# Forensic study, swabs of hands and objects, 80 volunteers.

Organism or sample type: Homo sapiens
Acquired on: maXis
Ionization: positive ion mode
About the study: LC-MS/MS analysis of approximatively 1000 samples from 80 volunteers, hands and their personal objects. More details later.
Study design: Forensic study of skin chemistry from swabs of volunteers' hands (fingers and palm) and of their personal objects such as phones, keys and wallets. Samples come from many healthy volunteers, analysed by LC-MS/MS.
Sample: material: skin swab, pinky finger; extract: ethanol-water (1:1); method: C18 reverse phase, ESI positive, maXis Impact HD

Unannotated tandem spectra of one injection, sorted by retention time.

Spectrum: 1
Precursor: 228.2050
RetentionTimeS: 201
productMz: [93.0722, 105.0328, 123.1224, 177.1497, 183.1475, 184.9624, 198.0607, 206.0400, 207.0542, 211.0955]
y: [46, 68, 63, 47, 60, 62, 57, 68, 57, 100]

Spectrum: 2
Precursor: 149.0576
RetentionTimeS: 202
productMz: [128.0229, 130.0122, 132.0011, 140.0002, 145.0142, 145.0765]
y: [37, 64, 100, 41, 42, 47]

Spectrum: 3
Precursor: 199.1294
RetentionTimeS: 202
productMz: [101.8982, 113.0560, 116.9764, 132.0327, 134.0941, 153.0362, 157.1481, 183.1514, 188.8104, 199.1303]
y: [12, 14, 12, 16, 13, 13, 12, 31, 17, 100]

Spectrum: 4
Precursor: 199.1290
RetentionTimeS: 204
productMz: [88.0762, 93.0683, 138.0172, 156.1368, 170.0751, 174.9970, 179.0915, 183.1507, 193.0512, 199.1287]
y: [8, 8, 8, 8, 8, 9, 9, 17, 8, 100]

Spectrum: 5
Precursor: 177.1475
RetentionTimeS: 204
productMz: [101.0982, 113.9963, 117.0946, 119.0538, 136.0740, 150.0114, 158.0014, 159.1328, 161.0973, 177.1468]
y: [100, 44, 56, 67, 48, 57, 60, 43, 54, 39]

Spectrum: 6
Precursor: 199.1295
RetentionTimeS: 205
productMz: [80.0127, 128.0229, 156.1380, 158.9650, 172.9651, 181.9816, 183.1460, 184.1567, 192.9878, 199.1296]
y: [6, 7, 5, 5, 7, 5, 20, 10, 5, 100]

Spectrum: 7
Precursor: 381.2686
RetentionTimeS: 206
productMz: [135.0096, 183.1428, 199.1301, 219.1334, 227.1387, 256.8200, 285.1089, 315.9700, 331.1985, 341.2075]
y: [28, 57, 100, 38, 32, 53, 29, 35, 36, 28]

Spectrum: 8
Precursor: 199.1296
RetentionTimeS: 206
productMz: [105.9756, 124.0440, 129.0145, 151.9708, 158.0091, 179.1050, 180.1467, 183.1489, 183.1665, 199.1308]
y: [8, 9, 7, 8, 11, 8, 9, 10, 9, 100]

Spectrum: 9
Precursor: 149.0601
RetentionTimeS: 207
productMz: [105.0404, 122.0198, 127.0105, 131.0159, 131.9962]
y: [100, 63, 78, 51, 54]

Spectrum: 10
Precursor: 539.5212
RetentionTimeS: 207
productMz: [320.9151, 424.4682, 498.4900, 507.4906, 507.9980, 510.0037, 513.8898, 519.0097, 519.4974, 537.3735]
y: [36, 24, 37, 100, 29, 42, 24, 30, 27, 30]

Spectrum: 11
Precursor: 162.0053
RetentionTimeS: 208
productMz: [107.0815, 127.0375, 128.0680, 132.9686, 133.0672, 139.9837, 144.0130, 151.0631, 159.0102, 162.0074]
y: [76, 85, 100, 69, 72, 75, 71, 87, 60, 46]

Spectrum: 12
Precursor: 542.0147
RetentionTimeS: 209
productMz: [380.1239, 395.4741, 395.9843, 397.4834, 404.4893, 498.4819, 500.4998, 507.4985, 507.9841, 519.0020]
y: [26, 35, 30, 27, 28, 100, 31, 37, 41, 44]

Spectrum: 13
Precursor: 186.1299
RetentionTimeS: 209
productMz: [99.0648, 99.0985, 127.0931, 143.9729, 145.1045, 163.1179, 164.1192, 180.0136, 181.1220, 186.1303]
y: [22, 26, 41, 21, 48, 84, 23, 36, 29, 100]

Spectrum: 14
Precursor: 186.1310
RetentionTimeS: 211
productMz: [95.0174, 121.0665, 123.0850, 159.0077, 163.1129, 166.1244, 169.0850, 180.0131, 181.1271, 183.0103]
y: [32, 28, 28, 23, 100, 24, 27, 27, 37, 27]

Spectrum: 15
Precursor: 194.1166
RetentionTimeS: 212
productMz: [101.0952, 133.9285, 136.0440, 136.0719, 139.0374, 149.1074, 159.0127, 169.9898, 175.1366, 194.1201]
y: [42, 40, 33, 39, 35, 36, 37, 32, 34, 100]

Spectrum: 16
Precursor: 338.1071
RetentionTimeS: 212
productMz: [144.0010, 193.1371, 195.0174, 201.0795, 242.1799, 265.0014, 275.0886, 297.1425, 303.9384, 338.1118]
y: [41, 39, 32, 51, 48, 32, 33, 32, 37, 100]

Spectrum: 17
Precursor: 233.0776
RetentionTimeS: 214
productMz: [107.0835, 119.0517, 133.9675, 143.0673, 145.1147, 166.8912, 207.0426, 217.1053, 217.1456, 233.0806]
y: [47, 48, 47, 39, 41, 47, 41, 89, 56, 100]

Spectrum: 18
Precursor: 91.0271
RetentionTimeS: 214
productMz: [79.0183, 81.0152, 88.0233, 89.0172]
y: [29, 21, 100, 29]

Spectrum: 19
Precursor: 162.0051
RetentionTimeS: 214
productMz: [84.9590, 113.0222, 121.9758, 127.0889, 128.0476, 129.0392, 131.0272, 132.9731, 160.0772, 162.0069]
y: [69, 86, 74, 61, 82, 100, 74, 62, 68, 66]

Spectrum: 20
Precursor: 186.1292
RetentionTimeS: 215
productMz: [99.0410, 99.0608, 124.1214, 127.0903, 145.1019, 163.1129, 164.1168, 181.1243, 182.1265, 186.1264]
y: [15, 14, 18, 20, 49, 100, 28, 31, 14, 65]

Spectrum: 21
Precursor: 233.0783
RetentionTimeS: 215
productMz: [151.0825, 155.0643, 167.9510, 169.9950, 173.0906, 173.9600, 189.0399, 193.0901, 206.0457, 209.0671]
y: [70, 90, 68, 77, 94, 69, 75, 77, 97, 100]

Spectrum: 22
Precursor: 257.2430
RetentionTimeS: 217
productMz: [81.0813, 103.0795, 131.1205, 136.0996, 164.0757, 176.0057, 217.0489, 233.0729, 239.1483, 240.1423]
y: [83, 73, 68, 81, 64, 58, 100, 57, 66, 73]

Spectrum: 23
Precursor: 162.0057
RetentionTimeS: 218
productMz: [85.9624, 100.0147, 124.9889, 128.0431, 129.0099, 137.0545, 139.9810, 144.0041, 145.1051, 159.0076]
y: [75, 76, 70, 76, 100, 83, 64, 73, 74, 76]

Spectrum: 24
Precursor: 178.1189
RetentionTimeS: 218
productMz: [85.0653, 116.0067, 118.0064, 131.9984, 147.0440, 150.0089, 150.0361, 166.0449, 170.0649, 178.1200]
y: [44, 58, 61, 50, 29, 56, 55, 59, 51, 100]

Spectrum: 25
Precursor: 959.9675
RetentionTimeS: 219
productMz: [203.2616, 356.4400, 402.9752, 451.4796, 454.9135, 532.9264, 771.7444, 885.6055, 889.9293, 941.4461]
y: [72, 67, 77, 85, 100, 70, 73, 65, 74, 77]

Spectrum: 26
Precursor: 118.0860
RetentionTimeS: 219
productMz: [87.0421, 118.0855]
y: [37, 100]

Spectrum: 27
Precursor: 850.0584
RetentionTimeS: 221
productMz: [297.9234, 298.9166, 370.9667, 427.1013, 563.9724, 592.2154, 675.9835, 772.9540, 808.0048, 850.0599]
y: [48, 47, 49, 64, 46, 47, 56, 46, 100, 50]

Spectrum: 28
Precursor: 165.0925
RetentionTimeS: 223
productMz: [84.9621, 115.9937, 120.0776, 125.9797, 126.0511, 140.9943, 143.9913, 158.1813, 165.0918]
y: [100, 28, 44, 40, 9, 38, 36, 4, 34]

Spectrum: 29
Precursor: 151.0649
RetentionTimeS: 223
productMz: [86.0065, 97.9921, 109.0610, 110.0074, 122.0196, 128.0362, 128.0542, 137.0519, 146.0307, 149.0586]
y: [79, 83, 78, 79, 76, 68, 100, 90, 95, 80]

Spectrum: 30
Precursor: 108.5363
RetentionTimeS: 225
productMz: [87.0008, 96.0062, 97.0276]
y: [100, 19, 56]
